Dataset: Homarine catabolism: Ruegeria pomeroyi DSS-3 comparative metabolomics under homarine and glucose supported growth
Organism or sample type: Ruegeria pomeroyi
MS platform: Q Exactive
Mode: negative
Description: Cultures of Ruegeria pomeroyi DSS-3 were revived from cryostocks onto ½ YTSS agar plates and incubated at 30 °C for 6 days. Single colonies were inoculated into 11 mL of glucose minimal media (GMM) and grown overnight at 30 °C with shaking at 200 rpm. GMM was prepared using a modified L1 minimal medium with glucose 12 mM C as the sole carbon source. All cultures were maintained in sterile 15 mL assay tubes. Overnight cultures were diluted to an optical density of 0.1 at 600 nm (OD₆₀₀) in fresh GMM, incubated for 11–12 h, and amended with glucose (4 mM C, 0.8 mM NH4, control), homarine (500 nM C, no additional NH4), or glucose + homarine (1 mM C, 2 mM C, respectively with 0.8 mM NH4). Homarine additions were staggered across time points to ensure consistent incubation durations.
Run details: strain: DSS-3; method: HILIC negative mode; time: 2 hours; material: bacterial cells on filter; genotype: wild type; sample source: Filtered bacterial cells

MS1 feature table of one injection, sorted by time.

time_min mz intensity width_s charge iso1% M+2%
10.05 211.9307 1.5e5 10 - - -
10.05 157.9073 1.4e5 6 - - -
10.05 328.1684 7.5e4 13 - - -
10.05 202.0724 7.2e4 10 - - -
10.05 199.0042 6.9e4 10 - - -
10.05 150.8856 6.8e4 13 - - -
10.05 93.0134 6.3e4 6 - - -
10.05 319.0557 4.6e4 6 - - -
10.07 209.9337 3.4e5 12 - - -
10.07 171.8306 2.6e5 11 - - -
10.07 277.0929 2.0e5 6 - - -
10.07 212.9280 9.8e4 10 - - -
10.07 182.9292 4.6e4 5 - - -
10.09 167.8358 3.6e5 14 - - -
10.09 170.8324 1.7e5 8 - - -
10.09 172.8294 9.5e4 6 - - -
10.09 168.8354 8.7e4 8 - - -
10.09 115.0055 4.1e4 21 - - -
10.09 174.8280 4.0e4 5 - - -
10.10 288.9088 3.4e5 15 - - -
10.10 287.9113 1.1e5 16 - - -
10.10 289.9084 6.3e4 14 - - -
10.10 268.9013 6.0e4 12 - - -
10.10 117.0909 3.4e4 15 - - -
10.12 61.0167 1.1e5 5 - - -
10.12 364.8890 1.1e5 10 - - -
10.12 366.8861 5.7e4 10 - - -
10.15 101.0232 7.2e4 48 - - -
10.15 61.0095 3.4e4 8 - - -
10.17 170.9960 4.0e4 20 - - -
10.18 121.0283 1.2e5 12 - - -
10.18 80.9155 1.1e5 7 - - -
10.18 78.9176 9.7e4 15 - - -
10.18 226.8503 8.3e4 8 - - -
10.18 72.9918 7.6e4 41 - - -
10.18 87.0187 6.9e4 9 - - -
10.18 61.0138 6.5e4 41 - - -
10.18 108.9950 5.1e4 10 - - -
10.18 123.8818 3.7e4 22 - - -
10.18 164.0819 3.6e4 19 - - -
